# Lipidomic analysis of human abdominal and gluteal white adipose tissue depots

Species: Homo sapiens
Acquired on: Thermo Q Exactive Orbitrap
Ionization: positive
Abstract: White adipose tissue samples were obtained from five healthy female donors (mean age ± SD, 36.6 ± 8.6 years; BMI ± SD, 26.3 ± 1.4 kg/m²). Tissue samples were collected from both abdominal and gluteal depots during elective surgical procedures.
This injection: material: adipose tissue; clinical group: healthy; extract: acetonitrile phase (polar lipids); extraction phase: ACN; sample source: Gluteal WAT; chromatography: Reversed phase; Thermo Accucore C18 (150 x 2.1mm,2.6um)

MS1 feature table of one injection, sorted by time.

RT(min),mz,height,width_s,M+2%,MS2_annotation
10.98,613.4811,8.6e5,13,18,
10.98,608.5257,6.7e5,13,-,
11.03,744.5909,3.5e7,16,11,
11.07,700.5289,3.0e7,13,11,C39H75NO7P+
11.07,756.5916,6.3e6,16,-,C43H83NO7P+
11.07,722.5107,4.4e6,13,-,C39H74NNaO7P+
11.07,744.4973,1.4e6,13,-,
11.07,824.5573,9.8e5,11,-,
11.07,786.5414,6.5e5,13,-,
11.16,738.5446,4.2e6,16,-,C42H77NO7P+
11.16,795.5737,2.0e6,19,-,
11.16,760.6442,1.7e6,19,-,
11.16,867.5454,1.7e6,19,14,
11.16,730.5752,1.4e6,19,-,C41H81NO7P+
11.16,792.5544,1.2e6,11,-,
11.21,760.5864,4.2e8,16,12,C42H82NO8P [M+H]+
11.21,782.5675,6.0e7,19,-,C42H82NNaO8P+
11.21,850.5547,7.7e6,16,12,
11.21,783.0690,4.5e6,13,17,
11.21,796.6204,4.2e6,19,10,
11.21,798.5409,3.5e6,16,18,
11.21,771.5752,1.7e6,11,-,
11.21,704.5566,1.6e6,13,-,
11.21,918.5421,1.0e6,19,-,
11.21,840.5254,7.7e5,19,54,
11.21,797.0826,7.7e5,16,-,
11.25,810.6009,8.3e7,16,18,C46H84NO8P [M+H]+
11.25,734.5710,7.1e7,16,11,
11.25,832.5830,1.1e7,16,-,
11.25,756.5531,9.0e6,16,-,
11.25,836.6163,3.2e6,29,-,
11.25,807.5752,1.9e6,16,-,
11.25,900.5710,1.3e6,13,18,
11.25,770.0613,1.3e6,16,-,
11.25,824.5356,1.0e6,11,-,
11.25,772.5240,1.0e6,16,-,
11.25,848.5587,7.8e5,16,-,
11.29,537.3957,8.0e6,16,4,
11.29,532.4404,5.8e6,16,5,
11.29,752.5600,3.3e6,16,9,C43H79NO7P+
11.29,515.4136,2.3e6,16,-,
11.29,553.3700,1.5e6,13,-,
11.29,560.4717,1.4e6,16,-,
11.34,538.5202,1.8e6,13,-,
11.34,520.5096,7.4e5,13,-,
11.34,809.6507,6.6e5,29,-,
11.38,731.6077,1.8e7,16,11,SM 36:1;O2; C41H83N2O6P [M+H]+
11.38,726.5446,1.0e7,13,12,C41H77NO7P+
11.38,744.5551,6.9e6,13,-,
11.38,746.5691,2.5e6,18,-,
11.38,753.5890,2.1e6,13,11,C41H83N2NaO6P+
11.38,560.5022,1.7e6,13,-,
11.38,748.5264,1.6e6,13,-,
11.38,766.5364,1.2e6,13,-,
11.43,714.5451,1.5e6,16,-,C40H77NO7P+
11.43,782.6049,1.1e6,18,-,
11.47,757.6234,5.3e6,16,12,C43H86N2O6P+
11.51,786.6017,2.5e8,18,13,C44H85NO8P+
11.51,718.5395,1.0e7,13,12,C39H77NO8P+
11.51,876.5702,5.3e6,16,14,
11.51,809.0837,2.6e6,13,-,
11.51,824.5572,2.5e6,13,22,C44H84KNO8P+
11.51,740.5214,1.4e6,16,-,
11.51,893.5622,1.1e6,18,13,
11.51,779.6062,1.0e6,16,-,
11.51,798.0910,7.6e5,13,-,
11.51,944.5588,7.3e5,18,-,
11.51,866.5398,6.8e5,18,-,
11.56,808.5824,4.5e7,16,-,
11.56,768.5555,3.8e7,11,14,
11.56,790.5346,4.6e6,11,12,
11.56,786.5266,1.7e6,18,12,
11.56,786.5417,1.7e6,16,-,
11.56,812.5173,1.6e6,13,-,
11.56,796.5799,1.5e6,18,-,
11.60,774.6019,5.2e6,19,15,
11.60,748.5861,4.9e6,19,12,PC 33:0; C41H82NO8P [M+H]+
11.73,752.5599,4.2e6,16,11,C43H79NO7P+
11.73,774.5446,7.1e5,16,-,
11.78,848.2726,6.8e5,13,69,
11.82,744.5561,1.6e7,13,-,C41H78NO8P [M+H]+
11.82,766.5367,2.5e6,13,-,C41H78NNaO8P+
11.82,776.5593,1.4e6,13,-,C45H79NO7P+
11.82,788.5188,8.7e5,16,-,
11.87,812.6167,2.2e7,19,15,PC 38:3; C46H86NO8P [M+H]+
11.87,770.6065,1.1e7,45,-,
11.87,766.5731,5.7e6,21,-,
11.87,834.5983,2.3e6,16,-,
11.87,816.5904,7.7e5,16,-,
11.91,744.5910,3.9e7,21,-,
11.91,684.2043,1.0e7,13,47,
11.91,537.5365,9.8e6,13,6,
11.91,794.6060,6.9e6,21,-,PC O-38:5; C46H84NO7P [M+H]+
11.91,559.5183,4.9e6,13,6,
11.91,582.5942,1.6e6,13,-,
12.04,718.5761,1.3e7,21,-,PC O-32:1; C40H80NO7P [M+H]+
12.09,772.6212,8.5e6,19,8,PC O-36:2; C44H86NO7P [M+H]+
12.09,740.5586,1.6e6,24,-,
12.13,728.5604,5.9e6,13,-,C41H79NO7P+
12.13,770.5706,3.4e6,11,14,C43H80NO8P [M+H]+
12.13,750.5423,1.1e6,13,-,C41H78NNaO7P+
12.13,818.5950,6.6e5,19,-,C44H84NO10P [M+H]+
12.18,615.4972,1.5e6,16,-,
12.18,745.6241,1.3e6,16,-,C42H86N2O6P+
12.22,752.5604,2.2e7,13,13,
12.22,702.5449,1.4e7,13,9,C39H77NO7P+
12.22,746.6061,1.3e7,24,11,
12.22,774.5426,3.8e6,13,13,
12.22,453.4425,3.1e6,13,-,
12.22,724.5268,2.5e6,13,-,C39H76NO7P [M+Na]+
12.22,589.4816,2.3e6,11,-,
12.22,679.4325,2.2e6,13,10,
12.22,778.5756,1.6e6,13,-,C45H80NO7P [M+H]+
12.22,796.5242,1.5e6,13,-,
12.22,838.6333,1.3e6,19,15,
12.22,724.4909,6.8e5,11,-,
12.27,800.6168,1.3e6,19,16,C45H87NO8P+
12.27,797.6250,1.0e6,38,23,
12.27,563.4659,7.3e5,11,-,
12.31,758.6069,1.4e6,24,-,C43H84NO7P [M+H]+
12.35,720.5911,3.5e6,24,11,PC O-32:0; C40H82NO7P [M+H]+
12.35,636.5576,1.1e6,13,-,DG 36:3; C39H70O5 [M+NH4]+
12.35,641.5128,1.1e6,13,-,
12.49,624.2374,7.6e6,14,40,
12.49,610.5418,1.2e6,14,-,
12.49,796.5855,6.5e5,14,-,C45H83NO8P+
12.53,728.5603,7.9e6,17,12,C41H79NO7P+
12.53,750.5424,1.5e6,17,-,C41H78NNaO7P+
12.53,436.3431,1.1e6,371,-,C26H46NO4+
12.63,811.6689,9.3e6,22,14,SM 42:3;O2; C47H91N2O6P [M+H]+
12.63,833.6514,1.0e6,25,13,C47H91N2O6P [M+Na]+
12.63,716.5603,8.3e5,19,-,PC O-32:2; C40H78NO7P [M+H]+
12.67,968.7114,7.9e5,14,-,
12.72,788.6174,7.5e7,19,13,C44H87NO8P+
12.72,810.5988,8.1e6,22,-,
12.72,942.6962,1.5e6,11,22,
12.72,878.5869,9.5e5,19,15,
12.85,762.6013,5.8e6,19,12,PC 34:0; C42H84NO8P [M+H]+
12.85,754.5758,2.6e6,14,-,C43H81NO7P+
12.85,814.6322,1.9e6,51,18,PC 38:2; C46H88NO8P [M+H]+
12.90,785.5881,9.7e5,16,-,
12.94,759.6386,1.6e7,19,13,SM 38:1;O2; C43H87N2O6P [M+H]+
12.94,746.5711,1.3e7,13,12,
12.94,768.5521,2.2e6,13,12,
12.94,781.6209,2.1e6,16,10,C43H87N2O6P [M+Na]+
12.94,790.5336,8.9e5,13,-,
12.99,785.6541,1.7e7,19,13,SM 40:2;O2; C45H89N2O6P [M+H]+
12.99,807.6353,2.2e6,16,12,C45H89N2NaO6P+
13.12,548.5050,4.9e6,13,8,
13.16,758.2233,8.1e6,11,56,
13.16,569.4342,3.0e6,16,9,
13.16,553.4603,8.8e5,16,-,
13.16,576.5362,7.8e5,16,-,
13.21,780.5912,1.0e6,14,-,C45H83NO7P+
13.48,772.6231,2.2e6,27,13,PC O-36:2; C44H86NO7P [M+H]+
13.52,565.5684,1.2e7,14,8,
13.52,587.5502,7.7e6,14,8,
13.52,610.6262,2.0e6,14,9,
13.57,638.5736,8.1e5,14,10,DG 36:2; C39H72O5 [M+NH4]+
13.57,643.5290,8.1e5,14,-,
13.66,617.5133,1.2e6,14,-,
13.66,612.5580,8.2e5,16,-,DG 34:1; C37H70O5 [M+NH4]+
13.71,799.6707,5.1e6,25,14,SM 41:2;O2; C46H91N2O6P [M+H]+
13.71,773.6555,4.1e6,19,12,SM 39:1;O2; C44H89N2O6P [M+H]+
13.71,730.5765,3.5e6,14,12,C41H81NO7P+
13.71,752.5587,8.2e5,14,-,
13.75,698.2569,9.5e6,14,50,
13.93,813.6859,1.7e7,19,15,SM 42:2;O2; C47H93N2O6P [M+H]+
13.93,835.6678,1.8e6,16,15,C47H93N2NaO6P+
13.98,481.4739,6.9e6,13,6,C30H61N2O2+
14.29,832.2421,3.2e6,13,67,
14.29,827.7018,1.0e6,35,17,
14.38,647.4600,2.0e7,13,12,
14.42,787.6704,3.8e7,19,14,
14.42,809.6518,4.7e6,16,14,
14.42,877.6397,6.7e5,19,16,
14.42,429.2408,6.7e5,931,-,
14.92,772.2757,6.3e6,14,60,
15.10,593.5993,3.4e6,16,9,
15.10,615.5812,2.5e6,16,9,
15.14,801.6862,9.1e6,24,14,
15.14,823.6682,9.2e5,24,15,
15.28,906.2617,1.3e6,13,77,
15.68,509.5057,1.2e6,13,-,
15.82,815.7019,1.0e7,24,15,SM 42:1;O2; C47H95N2O6P [M+H]+
15.82,837.6838,1.1e6,24,14,
15.95,846.2943,3.7e6,13,68,
16.13,829.7179,6.5e5,40,13,
16.22,980.2807,8.8e5,11,77,
16.89,920.3136,2.6e6,11,75,
17.07,1054.2996,7.4e5,11,95,
17.21,721.5792,1.1e6,16,13,
17.21,699.5973,9.5e5,16,13,
17.70,994.3325,1.7e6,13,93,
18.45,1069.3522,1.0e6,13,59,
18.45,1068.3514,9.3e5,13,-,
18.54,792.7093,8.7e5,29,-,
18.54,797.6647,7.1e5,32,21,
18.59,844.7408,1.2e6,32,23,TG 50:4; C53H94O6 [M+NH4]+
18.59,849.6960,9.8e5,29,19,C53H94NaO6+
18.63,818.7250,1.4e6,24,20,
18.63,823.6804,1.1e6,24,15,
18.63,766.6935,6.4e5,21,-,TG 44:1; C47H88O6 [M+NH4]+
18.76,870.7568,1.0e6,24,25,TG 52:5; C55H96O6 [M+NH4]+
18.76,875.7119,8.4e5,21,20,C55H96O6 [M+Na]+
18.90,896.7710,8.7e5,21,22,TG 54:6; C57H98O6 [M+NH4]+
18.94,901.7273,7.5e5,21,21,C57H98O6 [M+Na]+
19.61,893.7004,7.6e5,29,24,
19.65,872.7715,5.3e6,29,22,
19.65,877.7268,3.9e6,29,20,
19.65,820.7403,3.8e6,24,19,TG 48:2; C51H94O6 [M+NH4]+
19.65,825.6956,2.9e6,24,16,C51H94O6 [M+Na]+
19.69,700.6284,8.6e5,16,-,
19.74,846.7559,5.9e6,24,22,TG 50:3; C53H96O6 [M+NH4]+
19.74,851.7112,4.4e6,24,18,C53H96O6 [M+Na]+
19.74,898.7871,4.4e6,16,24,TG 54:5; C57H100O6 [M+NH4]+
19.74,903.7422,3.2e6,16,19,C57H100O6 [M+Na]+
19.74,794.7245,1.9e6,21,-,
19.74,799.6797,1.4e6,21,18,
19.74,705.5835,1.4e6,16,12,
19.74,867.6847,7.5e5,24,25,C53H96KO6+
20.68,900.8025,1.3e7,13,22,
20.68,905.7577,8.7e6,16,21,
20.68,921.7317,1.6e6,16,28,
20.68,928.8329,7.0e5,13,24,
20.72,848.7715,1.2e7,16,20,TG 50:2; C53H98O6 [M+NH4]+
20.72,853.7268,8.0e6,16,19,C53H98O6 [M+Na]+
20.72,869.7003,1.3e6,16,23,
20.81,874.7871,1.7e7,14,21,
20.81,879.7423,1.1e7,14,19,
20.81,895.7159,2.0e6,14,25,
20.86,822.7560,4.8e6,14,17,TG 48:1; C51H96O6 [M+NH4]+
20.86,827.7113,3.1e6,14,16,C51H96O6 [M+Na]+
20.95,735.5405,9.1e5,14,-,
21.08,796.7407,1.1e6,16,15,TG 46:0; C49H94O6 [M+NH4]+
21.08,801.6959,7.5e5,16,19,
21.22,862.7879,8.2e5,16,16,TG 51:2; C54H100O6 [M+NH4]+
21.22,867.7437,6.8e5,19,19,
21.58,902.8186,1.1e7,13,21,TG 54:3; C57H104O6 [M+NH4]+
21.58,907.7737,7.7e6,13,21,C57H104NaO6+
21.58,923.7471,1.3e6,13,26,
21.75,876.8030,2.0e7,13,19,TG 52:2; C55H102O6 [M+NH4]+
21.75,881.7581,1.3e7,13,19,C55H102O6 [M+Na]+
21.75,897.7315,2.1e6,13,22,
21.75,905.8328,6.3e5,24,-,
21.93,850.7877,3.9e6,16,18,
21.98,855.7431,2.9e6,16,18,
22.20,824.7718,8.5e5,19,18,
22.78,904.8346,1.2e6,13,22,TG 54:2; C57H106O6 [M+NH4]+
22.78,909.7902,9.9e5,13,20,C57H106NaO6+
23.00,878.8188,7.9e5,16,20,TG 52:1; C55H104O6 [M+NH4]+
23.00,883.7744,6.4e5,16,22,C55H104O6 [M+Na]+
26.99,313.1440,1.1e6,892,-,C19H20O4 [M+H]+
27.04,391.2851,6.7e6,791,-,
27.21,548.5052,6.7e5,430,-,
27.43,369.1258,6.7e5,820,-,C21H22O4P+
27.52,327.0088,1.2e6,754,-,
27.83,251.0473,6.3e5,860,-,
27.92,446.2759,1.2e6,1010,-,C22H40NO8+
28.05,418.2445,1.1e6,970,-,C20H36NO8+
28.10,395.3644,7.5e5,1266,-,C24H47N2O2+
29.38,279.1597,1.3e6,802,-,C16H23O4+
30.89,329.0057,1.2e6,791,-,
31.60,251.1859,7.6e5,1706,-,C12H27O5+
32.13,441.2986,6.8e5,716,-,
32.35,335.1259,1.5e6,719,-,
32.39,413.2672,7.7e6,1019,-,
32.39,420.8858,1.7e6,298,-,
32.39,327.0787,1.2e6,855,-,
32.39,352.8982,1.1e6,703,-,
32.44,393.2992,8.8e5,1180,-,
32.53,488.8736,1.3e6,266,-,
32.57,301.1416,1.9e6,959,-,
32.57,304.3005,1.5e6,558,-,C21H38N [M]+
32.57,556.8612,1.2e6,234,-,
32.57,624.8486,1.1e6,202,-,
32.57,692.8361,8.8e5,202,32,
32.57,447.9050,8.4e5,168,-,
32.57,760.8236,7.4e5,136,32,
32.57,312.3630,6.8e5,1287,-,
32.61,804.8456,1.4e6,8,-,
32.61,270.9782,8.1e5,69,-,
32.61,423.1998,6.6e5,250,-,
32.61,451.2313,6.4e5,122,-,
32.66,430.9145,2.3e7,13,2,
32.66,362.9267,1.6e7,13,2,
32.66,498.9021,1.6e7,13,3,
32.66,566.8897,1.2e7,13,3,
32.66,634.8770,1.0e7,13,4,
32.66,702.8645,8.9e6,13,4,
32.66,770.8519,7.2e6,13,4,
32.66,838.8394,5.8e6,11,5,
32.66,906.8269,4.1e6,11,-,
32.66,974.8145,3.1e6,11,-,
32.66,294.9394,2.9e6,13,-,
32.66,1042.8022,2.3e6,11,-,
32.66,1110.7898,1.5e6,11,-,
32.66,736.8583,1.4e6,11,-,
32.66,446.8885,1.3e6,11,-,
32.66,872.8333,1.2e6,11,-,
32.66,940.8206,1.0e6,11,-,
32.66,1178.7775,1.0e6,11,-,
32.66,256.9624,9.8e5,16,-,
32.66,514.8763,9.3e5,11,-,
32.66,378.9008,9.1e5,11,-,
32.66,582.8635,8.3e5,11,-,
32.66,668.8714,7.4e5,13,-,
32.66,273.1677,6.5e5,19,-,
32.71,300.8960,1.4e6,16,-,
32.71,368.8835,1.3e6,16,-,
32.71,436.8714,1.2e6,16,-,
32.71,504.8591,1.1e6,16,-,
32.71,572.8468,8.4e5,16,-,
32.71,640.8343,6.9e5,16,-,
